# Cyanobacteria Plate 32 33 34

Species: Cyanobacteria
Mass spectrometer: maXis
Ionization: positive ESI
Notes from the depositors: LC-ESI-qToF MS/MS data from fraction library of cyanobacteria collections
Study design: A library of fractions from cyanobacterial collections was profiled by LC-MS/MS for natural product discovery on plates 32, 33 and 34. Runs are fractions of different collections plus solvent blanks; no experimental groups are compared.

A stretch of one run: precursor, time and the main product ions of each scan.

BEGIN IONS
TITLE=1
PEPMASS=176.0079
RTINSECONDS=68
116.0052 100
146.0067 62
106.9991 42
125.0095 38
137.0001 34
147.0050 26
117.0021 15
97.9938 13
118.0006 10
101.0045 7
138.9932 7
120.0005 6
138.0009 6
148.0009 5
END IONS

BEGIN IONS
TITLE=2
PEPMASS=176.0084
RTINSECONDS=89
116.0054 100
125.0097 33
106.9997 27
146.0074 25
137.0031 16
117.0033 14
98.9869 10
101.0042 8
97.9937 8
147.0058 7
137.9984 5
108.9918 5
126.0052 4
120.0028 4
END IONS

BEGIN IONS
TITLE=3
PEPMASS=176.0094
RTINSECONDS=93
116.0051 100
146.0070 53
106.9993 48
137.0010 28
125.0132 22
101.0014 12
126.0068 11
97.9962 11
107.9992 10
117.0014 6
147.0045 6
98.9931 6
117.9981 6
108.9933 6
END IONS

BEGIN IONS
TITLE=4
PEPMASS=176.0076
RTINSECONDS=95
116.0056 100
146.0069 38
106.9999 30
125.0108 25
137.0010 22
147.0096 13
97.9959 10
107.9877 9
137.9978 8
118.0012 8
101.0035 7
108.9966 5
117.0040 5
END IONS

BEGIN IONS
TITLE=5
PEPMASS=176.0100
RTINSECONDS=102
116.0050 100
146.0069 80
125.0101 53
106.9997 47
137.0012 30
97.9938 20
147.0050 12
101.0011 7
118.0056 6
117.0018 5
108.9936 5
137.9965 5
END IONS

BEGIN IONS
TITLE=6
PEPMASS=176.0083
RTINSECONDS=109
116.0050 100
146.0061 73
106.9994 37
101.0035 29
125.0100 29
137.0010 27
97.9941 11
118.0023 10
147.0033 10
148.0118 10
117.0036 9
138.0016 9
129.0080 8
107.9976 5
END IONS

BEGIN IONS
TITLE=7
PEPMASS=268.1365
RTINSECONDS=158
268.1374 100
151.0551 12
250.1244 9
152.0516 9
266.1175 8
141.0759 8
99.0285 6
140.0521 6
135.0832 5
243.1498 4
206.9647 4
115.0584 4
153.0604 4
END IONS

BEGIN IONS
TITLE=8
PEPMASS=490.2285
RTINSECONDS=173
490.2301 100
140.0535 28
488.2112 17
360.1364 14
472.2028 11
394.2466 11
153.0606 10
135.0822 9
145.0988 9
473.1938 8
344.2035 8
361.1286 8
141.0567 8
376.2302 8
END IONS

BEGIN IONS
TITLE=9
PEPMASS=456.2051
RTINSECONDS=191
265.1412 100
168.0479 30
266.1437 17
456.2043 10
238.0853 7
263.1216 7
267.1479 6
454.2033 6
169.0534 5
153.0601 5
179.0790 5
253.1432 5
255.1015 5
133.0638 4
END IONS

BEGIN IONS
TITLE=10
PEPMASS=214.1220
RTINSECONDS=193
214.1205 100
111.0448 17
129.0545 11
197.1146 7
195.0820 6
197.0573 5
185.0941 5
101.0688 5
161.1000 5
END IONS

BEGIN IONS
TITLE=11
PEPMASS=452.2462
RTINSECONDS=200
140.0524 100
452.2456 96
168.0453 20
141.0547 16
99.0265 12
434.2417 9
124.0787 8
156.0475 8
179.0715 8
161.0949 8
139.0384 7
450.2197 7
125.0272 7
169.0532 7
END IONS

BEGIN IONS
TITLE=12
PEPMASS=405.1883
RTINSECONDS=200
214.1203 100
215.1244 13
390.2114 12
232.1315 8
374.2088 7
405.1888 7
91.0530 5
138.0347 5
140.0546 4
208.0756 4
192.0888 4
247.0974 3
150.0419 3
359.1503 3
END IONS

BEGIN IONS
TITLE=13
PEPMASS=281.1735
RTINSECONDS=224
207.1000 100
281.1711 58
235.1301 51
121.0621 50
208.1022 26
222.1837 22
240.1940 17
263.1608 14
166.0964 12
265.1779 11
241.1979 10
221.1098 9
234.1327 9
223.1653 7
END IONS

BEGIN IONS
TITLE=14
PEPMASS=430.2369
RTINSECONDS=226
430.2384 100
366.2418 12
254.1501 7
123.0819 6
117.0673 6
352.2325 5
188.1041 5
367.2445 5
183.1003 4
161.1324 3
119.0829 3
145.1006 3
174.0887 3
END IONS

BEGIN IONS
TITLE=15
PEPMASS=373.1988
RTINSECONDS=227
268.2636 100
373.1968 41
269.2703 27
371.1830 24
287.1235 16
327.1475 13
191.0671 13
244.1057 12
270.2668 12
246.1171 12
285.1133 12
232.1389 10
229.1170 10
325.1396 10
END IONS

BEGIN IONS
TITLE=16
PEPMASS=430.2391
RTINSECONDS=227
430.2397 100
366.2411 14
188.1074 10
352.2351 6
121.0661 4
END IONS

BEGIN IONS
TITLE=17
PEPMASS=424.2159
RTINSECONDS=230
424.2153 100
161.0964 19
406.2056 18
156.0470 17
208.0787 15
152.0533 14
154.0677 14
294.1143 13
105.0730 12
107.0484 12
153.0588 12
168.0494 12
182.0604 11
390.2105 11
END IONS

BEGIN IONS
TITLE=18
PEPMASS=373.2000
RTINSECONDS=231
244.1080 100
373.1989 38
285.1118 15
268.2628 14
261.1085 12
276.0972 12
187.0710 11
203.0688 11
188.0799 11
200.0820 10
216.1080 9
178.0603 7
189.0852 7
215.1039 7
END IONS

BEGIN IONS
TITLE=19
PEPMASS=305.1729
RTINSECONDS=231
204.1114 100
236.1028 18
259.1324 16
205.1177 14
305.1738 9
163.0725 8
303.3064 6
123.0454 6
221.1136 6
246.1205 6
204.0445 6
245.1165 5
287.1579 5
159.0803 5
END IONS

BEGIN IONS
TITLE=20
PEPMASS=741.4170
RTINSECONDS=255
373.1985 100
245.0788 89
389.1891 57
391.2080 34
374.2006 31
261.0522 25
246.0818 17
303.1178 12
390.1899 11
263.0872 10
393.2283 9
392.2154 8
371.1823 8
375.2101 8
END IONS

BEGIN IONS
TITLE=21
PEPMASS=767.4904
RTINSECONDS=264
395.2408 100
211.0939 37
396.2440 27
377.2297 10
309.1660 9
212.0973 6
397.2480 6
395.2918 5
193.0827 4
415.2048 4
207.1325 4
310.1658 2
373.1990 2
378.2339 2
END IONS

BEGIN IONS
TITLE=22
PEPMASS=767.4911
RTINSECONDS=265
395.2408 100
211.0940 44
396.2437 19
377.2303 10
309.1675 8
193.0827 5
207.1353 4
212.0970 4
373.1963 4
310.1751 3
125.0249 3
398.2377 3
213.0986 2
417.2242 2
END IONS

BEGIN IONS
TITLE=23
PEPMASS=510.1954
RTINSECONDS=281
510.1935 100
398.2290 31
234.0926 14
376.2533 12
219.0975 10
380.2184 10
203.0972 10
358.2394 9
359.2408 8
357.1733 7
318.1103 6
492.1836 6
254.1067 6
199.1475 5
END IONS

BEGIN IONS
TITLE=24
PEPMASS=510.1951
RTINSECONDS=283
510.1951 100
398.2311 18
172.0966 12
376.2454 9
380.2147 8
358.2412 8
399.2297 8
291.1987 8
158.0822 7
240.0859 7
173.0989 7
318.1114 5
234.0898 4
END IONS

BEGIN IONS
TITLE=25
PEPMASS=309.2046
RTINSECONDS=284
309.2041 100
194.1264 42
121.0627 41
195.1312 19
209.1128 14
291.1954 14
233.1911 14
249.1469 13
268.2262 10
221.1113 9
122.0650 9
292.1999 8
133.1044 8
250.2156 7
END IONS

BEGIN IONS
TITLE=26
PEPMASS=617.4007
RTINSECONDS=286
331.1871 100
309.2036 27
332.1890 20
313.1754 18
205.0835 13
173.0558 11
257.1098 7
245.1156 7
191.0679 7
347.1746 6
235.1273 6
116.9924 5
131.0067 5
246.1145 5
END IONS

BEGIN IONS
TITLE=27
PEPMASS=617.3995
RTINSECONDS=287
331.1867 100
332.1901 25
309.2039 19
257.1116 18
313.1756 14
245.1152 12
173.0540 8
191.0690 7
173.0896 6
205.0825 6
310.2087 5
258.1129 5
201.0865 5
231.0963 4
END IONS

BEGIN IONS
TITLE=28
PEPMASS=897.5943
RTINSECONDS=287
611.3836 100
325.1685 100
275.1159 98
257.1057 89
343.1802 85
239.0960 49
507.2990 39
307.1580 33
612.3856 28
439.2377 22
258.1095 15
344.1819 13
276.1180 11
326.1727 11
END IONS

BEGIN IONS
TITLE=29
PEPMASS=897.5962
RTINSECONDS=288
325.1683 100
275.1166 91
257.1059 84
343.1794 81
611.3822 78
307.1576 38
239.0952 38
507.2997 35
612.3866 31
326.1736 22
344.1831 20
439.2362 18
276.1176 15
575.3598 11
END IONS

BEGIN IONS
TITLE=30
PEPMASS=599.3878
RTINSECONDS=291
310.2074 100
309.2039 89
235.1306 40
236.1338 33
311.2098 20
313.1759 17
149.0929 9
237.1358 7
121.0635 7
150.0978 6
314.1795 6
333.2036 5
292.1942 5
151.1030 3
END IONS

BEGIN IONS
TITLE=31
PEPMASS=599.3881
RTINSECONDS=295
309.2029 100
310.2076 71
313.1743 61
291.1925 28
235.1301 15
314.1753 14
150.0970 14
311.2115 12
149.0951 8
236.1323 8
292.1997 6
333.2051 5
311.1566 5
331.1876 5
END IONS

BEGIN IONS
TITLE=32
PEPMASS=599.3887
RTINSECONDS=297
291.1930 100
313.1758 89
309.2022 75
310.2079 65
207.0987 42
311.2090 38
208.1025 19
314.1756 17
235.1314 12
292.1967 11
315.1943 10
333.1998 9
236.1354 7
316.1967 6
END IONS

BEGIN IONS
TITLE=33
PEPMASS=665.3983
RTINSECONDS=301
379.1851 100
380.1870 23
357.2061 21
251.1008 20
270.1604 17
292.1388 15
291.1327 13
309.1495 10
375.2168 9
331.1794 9
211.0685 8
171.0394 8
313.1780 8
382.2349 7
END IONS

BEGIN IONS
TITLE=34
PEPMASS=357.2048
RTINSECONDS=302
270.1595 100
229.1200 92
357.2044 33
230.1244 22
271.1626 21
216.1115 15
149.0570 12
261.1123 10
302.1482 9
189.0878 9
311.1622 9
190.0989 8
159.0778 8
215.1017 7
END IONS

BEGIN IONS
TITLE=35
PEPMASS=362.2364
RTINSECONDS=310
360.2359 100
362.2342 15
152.0521 11
166.0710 11
328.2114 6
105.0666 6
153.0593 4
205.0140 4
99.0238 4
117.0680 4
140.0544 4
260.1447 3
114.0427 3
122.1039 3
END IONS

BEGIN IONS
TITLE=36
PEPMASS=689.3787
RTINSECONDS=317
357.2037 100
271.1306 56
339.1920 33
358.2061 19
230.1266 12
247.1307 9
272.1357 7
311.1615 6
340.1963 5
259.1355 4
189.0871 3
299.1567 3
243.1326 3
221.0794 3
END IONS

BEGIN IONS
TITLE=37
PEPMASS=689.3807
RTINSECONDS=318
357.2049 100
271.1311 50
339.1927 26
358.2095 16
311.1638 13
272.1329 11
230.1244 5
340.1957 5
269.1495 5
379.1859 5
204.0786 5
231.1013 5
121.0269 4
189.0935 4
END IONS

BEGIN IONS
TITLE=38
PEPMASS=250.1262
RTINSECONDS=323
250.1250 100
121.1027 13
147.1126 9
97.0103 6
115.0502 6
159.0729 5
END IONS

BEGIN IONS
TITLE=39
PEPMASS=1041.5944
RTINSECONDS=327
355.1596 100
373.1687 74
253.0747 21
391.1807 21
356.1653 21
374.1735 20
235.0672 12
511.2388 11
213.0469 11
337.1422 11
689.3668 10
315.1273 8
214.0466 8
303.1253 8
END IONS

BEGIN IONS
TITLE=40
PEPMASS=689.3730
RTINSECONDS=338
357.2038 100
339.1933 19
358.2065 15
151.0362 10
191.0687 8
271.1309 6
340.2002 5
231.0993 5
213.1213 5
270.1596 5
356.1869 5
253.1561 4
359.2178 4
149.0549 4
END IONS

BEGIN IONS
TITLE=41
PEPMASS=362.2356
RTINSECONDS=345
360.2345 100
362.2357 10
140.0505 9
328.2093 8
152.0525 6
117.0669 5
105.0679 4
179.0946 4
END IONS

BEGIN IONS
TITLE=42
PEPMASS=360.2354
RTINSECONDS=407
360.2363 100
328.2058 11
116.0538 8
105.0723 7
117.0712 7
140.0522 5
143.0880 4
199.1439 4
99.0276 4
134.0949 4
END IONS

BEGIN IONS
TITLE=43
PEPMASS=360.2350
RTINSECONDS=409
360.2366 100
105.0679 10
134.0963 8
171.1156 8
152.0496 6
166.0722 6
119.0850 5
END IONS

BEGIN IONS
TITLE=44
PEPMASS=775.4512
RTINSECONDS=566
775.4514 100
368.1989 16
432.2020 9
366.2448 9
367.2474 8
370.1967 8
166.0663 7
174.0854 6
376.2331 6
369.2123 6
384.2025 5
433.2162 5
336.2328 5
278.1281 4
END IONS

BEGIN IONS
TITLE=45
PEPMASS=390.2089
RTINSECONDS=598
149.0234 100
167.0326 18
150.0282 13
390.2070 11
358.1825 9
250.1245 7
184.8882 7
296.1282 6
346.3206 6
374.2114 6
168.0341 5
190.0453 5
175.0571 5
END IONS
